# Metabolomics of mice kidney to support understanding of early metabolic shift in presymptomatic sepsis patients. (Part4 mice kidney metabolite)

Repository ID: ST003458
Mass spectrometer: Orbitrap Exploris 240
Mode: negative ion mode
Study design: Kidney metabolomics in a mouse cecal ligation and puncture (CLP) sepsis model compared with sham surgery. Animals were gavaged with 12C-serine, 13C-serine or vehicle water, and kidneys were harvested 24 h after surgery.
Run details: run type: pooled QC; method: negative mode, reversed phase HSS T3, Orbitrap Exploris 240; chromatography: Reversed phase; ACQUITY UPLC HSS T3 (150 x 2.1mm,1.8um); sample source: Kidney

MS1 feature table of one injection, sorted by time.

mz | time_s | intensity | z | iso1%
134.865 | 231 | 2.2e5 | - | -
474.092 | 231 | 2.1e5 | 1 | 22
162.839 | 231 | 1.9e5 | - | -
428.086 | 231 | 1.8e5 | 1 | 18
316.109 | 231 | 1.8e5 | 1 | 9
433.948 | 231 | 1.7e5 | 1 | 27
596.882 | 231 | 1.2e5 | 1 | 32
389.003 | 231 | 1.1e5 | 1 | 13
265.989 | 231 | 1.1e5 | - | -
321.015 | 231 | 1.1e5 | - | -
350.070 | 231 | 1.1e5 | - | -
126.881 | 231 | 1.0e5 | - | -
220.991 | 231 | 1.0e5 | - | -
284.025 | 231 | 9.9e4 | - | -
213.918 | 231 | 8.6e4 | - | -
128.878 | 231 | 7.9e4 | - | -
273.015 | 231 | 7.6e4 | - | -
287.987 | 231 | 7.1e4 | - | -
491.194 | 231 | 6.2e4 | - | -
254.952 | 231 | 1.5e5 | - | -
332.968 | 231 | 9.4e4 | - | -
266.978 | 231 | 9.3e4 | - | -
256.948 | 232 | 9.3e4 | - | -
292.926 | 232 | 7.2e4 | - | -
346.056 | 232 | 6.0e4 | - | -
257.914 | 235 | 6.0e4 | - | -
116.929 | 237 | 3.0e5 | - | -
209.834 | 237 | 1.7e5 | - | -
189.871 | 237 | 1.2e5 | - | -
213.873 | 237 | 1.0e5 | - | -
303.913 | 237 | 9.8e4 | - | -
230.115 | 237 | 7.0e4 | - | -
163.847 | 238 | 2.0e5 | - | -
161.850 | 238 | 1.9e5 | - | -
123.902 | 238 | 1.8e5 | - | -
173.926 | 238 | 1.5e5 | - | -
238.875 | 238 | 1.3e5 | - | -
293.885 | 238 | 1.3e5 | - | -
133.907 | 238 | 1.1e5 | - | -
119.908 | 238 | 1.0e5 | - | -
248.904 | 238 | 9.3e4 | - | -
265.890 | 238 | 9.2e4 | - | -
220.909 | 238 | 7.1e4 | - | -
228.846 | 238 | 6.5e4 | - | -
165.844 | 238 | 6.2e4 | - | -
210.879 | 238 | 5.9e4 | - | -
129.936 | 239 | 4.1e5 | - | -
144.923 | 239 | 1.8e5 | 1 | 8
85.947 | 239 | 1.2e5 | - | -
275.919 | 239 | 1.1e5 | - | -
252.916 | 239 | 1.0e5 | - | -
143.884 | 239 | 8.4e4 | - | -
242.887 | 239 | 8.1e4 | - | -
283.856 | 239 | 7.2e4 | - | -
101.934 | 239 | 6.5e4 | - | -
125.899 | 239 | 6.0e4 | - | -
300.992 | 241 | 7.5e4 | - | -
353.060 | 241 | 2.0e5 | - | -
399.065 | 241 | 1.3e5 | 1 | 13
606.944 | 241 | 1.0e5 | 1 | 28
267.012 | 241 | 9.3e4 | - | -
302.989 | 241 | 6.7e4 | - | -
298.050 | 241 | 6.5e4 | - | -
286.081 | 242 | 4.6e5 | 1 | 6
241.083 | 242 | 3.4e5 | - | -
494.217 | 242 | 3.3e5 | 1 | 22
275.044 | 242 | 3.2e5 | - | -
336.235 | 242 | 2.6e5 | 1 | 16
521.382 | 242 | 2.5e5 | 1 | 23
276.052 | 242 | 2.5e5 | 1 | 7
444.011 | 242 | 2.4e5 | 1 | 25
331.078 | 242 | 2.1e5 | 1 | 13
370.195 | 242 | 1.8e5 | 1 | 17
294.088 | 242 | 1.5e5 | 1 | 13
448.212 | 242 | 1.5e5 | 1 | 23
126.881 | 242 | 1.4e5 | - | -
231.054 | 242 | 1.3e5 | - | -
378.229 | 242 | 1.1e5 | - | -
283.077 | 242 | 9.3e4 | - | -
349.868 | 242 | 8.1e4 | - | -
172.868 | 242 | 7.0e4 | - | -
424.235 | 242 | 6.5e4 | - | -
702.096 | 242 | 6.3e4 | 1 | 28
403.008 | 242 | 6.1e4 | - | -
425.224 | 243 | 2.8e5 | - | -
187.109 | 243 | 2.1e5 | 1 | 9
162.839 | 243 | 2.0e5 | - | -
265.015 | 243 | 1.2e5 | - | -
520.375 | 243 | 1.2e5 | - | -
475.376 | 243 | 9.3e4 | - | -
301.104 | 243 | 8.7e4 | - | -
128.878 | 243 | 8.6e4 | - | -
266.023 | 243 | 7.9e4 | - | -
335.229 | 243 | 7.3e4 | - | -
164.836 | 243 | 6.6e4 | - | -
427.183 | 243 | 6.5e4 | - | -
284.066 | 243 | 2.5e5 | - | -
160.842 | 243 | 2.1e5 | - | -
277.041 | 243 | 1.1e5 | - | -
170.871 | 243 | 9.5e4 | - | -
378.212 | 243 | 8.3e4 | - | -
493.211 | 243 | 8.2e4 | - | -
343.031 | 244 | 8.0e4 | - | -
132.868 | 245 | 2.8e5 | - | -
134.865 | 245 | 2.0e5 | - | -
136.863 | 245 | 8.3e4 | - | -
153.913 | 246 | 1.4e5 | - | -
123.878 | 246 | 7.6e4 | - | -
207.837 | 247 | 4.2e5 | - | -
205.840 | 247 | 3.8e5 | - | -
179.936 | 247 | 1.5e5 | - | -
161.850 | 247 | 1.4e5 | - | -
187.874 | 247 | 1.4e5 | - | -
209.834 | 247 | 1.2e5 | - | -
656.715 | 247 | 9.2e4 | 1 | 27
221.842 | 247 | 7.9e4 | - | -
163.847 | 248 | 1.7e5 | - | -
199.899 | 248 | 1.7e5 | - | -
219.863 | 248 | 1.4e5 | - | -
223.902 | 248 | 1.4e5 | - | -
129.867 | 248 | 1.3e5 | - | -
238.875 | 248 | 1.2e5 | - | -
219.845 | 248 | 1.2e5 | - | -
293.885 | 248 | 1.1e5 | - | -
189.871 | 248 | 1.0e5 | - | -
275.919 | 248 | 9.3e4 | - | -
213.873 | 248 | 8.3e4 | - | -
265.890 | 248 | 8.1e4 | - | -
143.884 | 248 | 7.1e4 | - | -
220.909 | 248 | 6.5e4 | - | -
169.907 | 248 | 6.2e4 | - | -
352.853 | 248 | 6.1e4 | - | -
242.887 | 248 | 6.0e4 | - | -
100.934 | 248 | 3.1e5 | - | -
129.936 | 248 | 2.5e5 | - | -
163.941 | 248 | 2.1e5 | - | -
233.931 | 248 | 1.7e5 | - | -
303.913 | 248 | 1.1e5 | - | -
144.923 | 248 | 1.0e5 | - | -
248.904 | 248 | 9.9e4 | - | -
252.916 | 248 | 9.1e4 | - | -
85.947 | 248 | 8.0e4 | - | -
155.910 | 248 | 5.8e4 | - | -
348.859 | 249 | 2.2e5 | - | -
101.941 | 249 | 1.8e5 | - | -
143.935 | 249 | 1.6e5 | - | -
213.918 | 249 | 8.5e4 | - | -
158.908 | 249 | 8.0e4 | - | -
264.981 | 250 | 3.3e5 | - | -
342.997 | 250 | 2.7e5 | - | -
389.002 | 250 | 1.4e5 | - | -
596.882 | 250 | 1.4e5 | 1 | 32
266.978 | 250 | 1.1e5 | - | -
287.987 | 250 | 9.3e4 | - | -
332.969 | 250 | 8.5e4 | - | -
166.051 | 250 | 3.3e5 | 1 | 10
321.015 | 250 | 2.4e5 | 1 | 14
370.162 | 250 | 1.3e5 | 1 | 19
254.952 | 250 | 1.2e5 | - | -
273.015 | 250 | 1.1e5 | - | -
102.934 | 250 | 8.5e4 | - | -
392.945 | 250 | 7.1e4 | - | -
416.167 | 250 | 6.8e4 | - | -
256.949 | 250 | 6.5e4 | - | -
433.948 | 251 | 3.9e5 | 1 | 25
222.988 | 251 | 9.6e4 | - | -
373.076 | 251 | 7.4e4 | - | -
350.070 | 252 | 4.2e5 | 1 | 17
358.103 | 252 | 3.5e5 | 1 | 15
284.025 | 252 | 3.5e5 | 1 | 12
576.283 | 252 | 3.2e5 | 1 | 39
220.991 | 252 | 3.0e5 | - | -
404.109 | 252 | 1.7e5 | 1 | 14
306.080 | 252 | 1.4e5 | 1 | 14
130.087 | 252 | 1.3e5 | - | -
519.038 | 252 | 1.2e5 | 1 | 41
681.971 | 252 | 1.2e5 | 1 | 38
89.941 | 252 | 1.1e5 | - | -
232.028 | 252 | 1.0e5 | - | -
377.089 | 252 | 8.8e4 | - | -
387.943 | 252 | 8.8e4 | 1 | 28
87.925 | 252 | 8.6e4 | - | -
314.114 | 252 | 8.4e4 | - | -
229.024 | 252 | 7.9e4 | - | -
937.389 | 252 | 7.8e4 | - | -
507.037 | 252 | 7.6e4 | - | -
401.198 | 252 | 6.6e4 | - | -
523.032 | 252 | 6.4e4 | 1 | 28
722.212 | 252 | 6.1e4 | 1 | 43
102.949 | 252 | 3.4e5 | - | -
852.300 | 252 | 2.3e5 | 1 | 48
559.181 | 252 | 2.1e5 | 1 | 31
377.151 | 252 | 2.0e5 | 1 | 15
363.107 | 252 | 1.3e5 | 1 | 15
103.920 | 252 | 1.2e5 | - | -
481.165 | 252 | 1.1e5 | 1 | 18
317.021 | 252 | 1.1e5 | - | -
608.121 | 252 | 1.0e5 | 1 | 28
219.983 | 252 | 9.6e4 | - | -
257.957 | 252 | 9.4e4 | - | -
489.199 | 252 | 9.4e4 | 1 | 19
248.023 | 252 | 9.3e4 | - | -
421.948 | 252 | 9.2e4 | - | -
319.036 | 252 | 7.6e4 | - | -
396.076 | 252 | 7.2e4 | - | -
508.184 | 252 | 7.2e4 | 1 | 21
213.010 | 252 | 7.1e4 | - | -
274.023 | 252 | 6.7e4 | - | -
462.240 | 252 | 6.2e4 | - | -
256.031 | 252 | 6.1e4 | - | -
474.092 | 253 | 4.6e5 | 1 | 18
428.086 | 253 | 2.9e5 | 1 | 21
219.081 | 253 | 2.1e5 | 1 | 7
255.960 | 253 | 1.5e5 | - | -
403.087 | 253 | 1.3e5 | 1 | 28
317.998 | 253 | 1.0e5 | 1 | 14
344.006 | 253 | 7.0e4 | - | -
333.976 | 253 | 6.3e4 | - | -
235.076 | 254 | 1.2e5 | - | -
464.063 | 254 | 7.0e4 | - | -
288.995 | 254 | 6.1e4 | - | -
419.082 | 254 | 5.9e4 | - | -
136.910 | 254 | 1.2e5 | - | -
307.969 | 254 | 7.2e4 | - | -
205.840 | 255 | 9.7e4 | - | -
207.837 | 255 | 9.3e4 | - | -
447.131 | 255 | 8.8e4 | - | -
362.041 | 256 | 9.3e4 | 1 | 14
352.013 | 256 | 8.0e4 | - | -
341.984 | 256 | 8.1e4 | - | -
365.043 | 256 | 7.3e4 | - | -
234.956 | 257 | 3.2e5 | - | -
274.973 | 257 | 3.0e5 | - | -
130.051 | 257 | 2.7e5 | - | -
279.954 | 257 | 2.4e5 | - | -
136.028 | 257 | 1.4e5 | - | -
239.903 | 257 | 1.3e5 | - | -
325.959 | 257 | 1.3e5 | - | -
360.062 | 257 | 1.2e5 | 1 | 19
516.925 | 257 | 8.4e4 | 1 | 25
88.040 | 257 | 7.7e4 | - | -
275.959 | 257 | 7.3e4 | - | -
470.919 | 257 | 6.2e4 | 1 | 28
606.958 | 257 | 5.9e4 | - | -
264.945 | 258 | 9.0e4 | - | -
92.025 | 258 | 6.6e4 | - | -
302.943 | 258 | 6.1e4 | - | -
286.188 | 258 | 3.0e5 | 1 | 11
257.914 | 258 | 7.0e4 | - | -
241.884 | 259 | 2.3e5 | - | -
251.913 | 259 | 2.0e5 | - | -
261.942 | 259 | 1.8e5 | - | -
73.030 | 259 | 1.5e5 | - | -
253.910 | 259 | 6.1e4 | - | -
380.886 | 259 | 5.9e4 | - | -
175.025 | 260 | 2.3e5 | 1 | 9
243.881 | 260 | 1.3e5 | 1 | 11
234.927 | 260 | 5.9e4 | - | -
157.014 | 261 | 1.1e5 | - | -
183.848 | 261 | 6.6e4 | - | -
257.819 | 261 | 7.5e4 | - | -
195.811 | 261 | 7.4e4 | - | -
255.822 | 261 | 7.1e4 | - | -
205.840 | 262 | 3.1e5 | - | -
207.837 | 262 | 2.9e5 | - | -
197.902 | 262 | 2.7e5 | - | -
219.845 | 262 | 1.6e5 | - | -
229.874 | 262 | 1.6e5 | - | -
163.847 | 262 | 1.3e5 | - | -
161.850 | 262 | 1.2e5 | - | -
221.842 | 262 | 1.1e5 | - | -
199.899 | 262 | 1.0e5 | - | -
219.863 | 262 | 1.0e5 | - | -
238.875 | 262 | 9.5e4 | - | -
209.834 | 262 | 9.2e4 | - | -
129.867 | 262 | 8.8e4 | - | -
511.793 | 262 | 8.8e4 | 1 | 24
293.885 | 262 | 8.7e4 | - | -
197.808 | 262 | 8.5e4 | - | -
303.913 | 262 | 8.2e4 | - | -
187.874 | 262 | 7.5e4 | - | -
144.923 | 262 | 7.3e4 | - | -
223.902 | 262 | 7.1e4 | - | -
352.100 | 262 | 6.9e4 | - | -
248.904 | 262 | 6.9e4 | - | -
153.913 | 262 | 6.6e4 | - | -
148.879 | 262 | 6.6e4 | - | -
173.926 | 262 | 5.9e4 | - | -
228.846 | 262 | 5.9e4 | - | -
213.873 | 262 | 5.9e4 | - | -
162.839 | 263 | 2.4e5 | - | -
180.900 | 263 | 1.2e5 | - | -
170.871 | 263 | 1.1e5 | - | -
164.836 | 263 | 8.0e4 | - | -
172.868 | 263 | 7.2e4 | - | -
465.787 | 263 | 7.0e4 | 1 | 30
192.981 | 263 | 6.7e4 | - | -
341.984 | 263 | 1.6e5 | - | -
343.981 | 263 | 8.4e4 | - | -
137.036 | 263 | 8.0e4 | - | -
218.067 | 264 | 2.2e5 | 1 | 10
362.042 | 264 | 1.4e5 | - | -
352.013 | 264 | 1.0e5 | - | -
315.204 | 264 | 7.7e4 | - | -
317.044 | 264 | 6.8e4 | - | -
267.099 | 265 | 4.5e5 | - | -
187.109 | 265 | 3.5e5 | 1 | 8
244.130 | 265 | 1.9e5 | - | -
232.931 | 265 | 1.9e5 | 1 | 15
191.020 | 265 | 1.7e5 | - | -
331.112 | 265 | 1.7e5 | - | -
497.110 | 265 | 1.0e5 | - | -
334.005 | 265 | 9.5e4 | - | -
143.952 | 265 | 7.2e4 | - | -
307.015 | 265 | 6.5e4 | - | -
175.942 | 265 | 6.2e4 | - | -
325.997 | 265 | 3.8e5 | 1 | 14
461.065 | 265 | 3.2e5 | 1 | 25
506.063 | 265 | 2.9e5 | - | -
460.057 | 265 | 2.4e5 | - | -
305.939 | 265 | 1.9e5 | 1 | 10
451.036 | 265 | 1.8e5 | - | -
367.000 | 265 | 1.7e5 | 1 | 22
315.968 | 265 | 1.7e5 | 1 | 13
483.928 | 265 | 1.7e5 | 1 | 43
383.122 | 265 | 1.4e5 | - | -
188.941 | 265 | 1.2e5 | - | -
343.995 | 265 | 9.7e4 | - | -
582.279 | 265 | 9.0e4 | - | -
370.994 | 265 | 8.6e4 | - | -
229.937 | 265 | 8.2e4 | - | -
288.120 | 265 | 8.2e4 | - | -
185.947 | 265 | 7.7e4 | - | -
453.034 | 265 | 6.9e4 | - | -
425.922 | 265 | 6.5e4 | - | -
299.919 | 265 | 6.4e4 | - | -
157.931 | 265 | 6.4e4 | - | -
336.168 | 266 | 3.3e5 | 1 | 15
302.136 | 266 | 1.9e5 | - | -
205.065 | 267 | 2.3e5 | - | -
231.099 | 268 | 1.4e5 | - | -
164.836 | 268 | 1.1e5 | - | -
128.878 | 268 | 1.0e5 | - | -
213.088 | 268 | 7.2e4 | - | -
219.081 | 268 | 3.4e5 | - | -
267.146 | 268 | 1.8e5 | - | -
343.210 | 268 | 1.1e5 | - | -
364.003 | 268 | 9.1e4 | - | -
653.317 | 268 | 9.0e4 | - | -
353.974 | 268 | 8.5e4 | - | -
306.008 | 268 | 8.0e4 | - | -
343.946 | 268 | 7.5e4 | - | -
318.131 | 268 | 6.7e4 | - | -
316.036 | 268 | 6.4e4 | - | -
160.842 | 269 | 3.2e5 | - | -
162.839 | 269 | 3.0e5 | - | -
132.868 | 269 | 2.6e5 | - | -
308.162 | 269 | 1.8e5 | - | -
136.910 | 269 | 1.5e5 | - | -
180.900 | 269 | 1.4e5 | - | -
155.874 | 269 | 1.4e5 | - | -
126.881 | 269 | 1.3e5 | - | -
170.871 | 269 | 1.3e5 | - | -
172.868 | 269 | 8.2e4 | - | -
187.861 | 269 | 8.1e4 | - | -
352.100 | 269 | 7.0e4 | - | -
238.858 | 269 | 6.7e4 | - | -
185.845 | 269 | 6.6e4 | - | -
127.870 | 270 | 3.3e5 | - | -
134.865 | 270 | 1.9e5 | - | -
157.872 | 270 | 9.5e4 | - | -
103.040 | 270 | 9.3e4 | - | -
136.863 | 270 | 8.0e4 | - | -
263.023 | 270 | 4.3e5 | 1 | 11
207.837 | 270 | 2.0e5 | - | -
205.840 | 270 | 1.9e5 | - | -
354.178 | 270 | 1.2e5 | - | -
161.850 | 270 | 9.4e4 | - | -
163.847 | 270 | 8.4e4 | - | -
209.834 | 270 | 7.2e4 | - | -
195.811 | 270 | 7.0e4 | - | -
185.963 | 271 | 3.5e5 | - | -
193.944 | 271 | 2.4e5 | - | -
100.934 | 271 | 2.3e5 | - | -
203.973 | 271 | 1.9e5 | - | -
215.073 | 271 | 1.8e5 | - | -
259.999 | 271 | 1.8e5 | - | -
250.911 | 271 | 1.8e5 | - | -
219.009 | 271 | 1.6e5 | - | -
231.899 | 271 | 1.5e5 | - | -
260.940 | 271 | 1.4e5 | - | -
305.921 | 271 | 1.4e5 | - | -
277.086 | 271 | 1.2e5 | - | -
315.950 | 271 | 9.8e4 | - | -
197.808 | 271 | 9.8e4 | - | -
287.916 | 271 | 8.9e4 | - | -
225.909 | 271 | 8.5e4 | - | -
235.938 | 271 | 7.8e4 | - | -
202.965 | 271 | 7.1e4 | - | -
170.833 | 271 | 6.6e4 | - | -
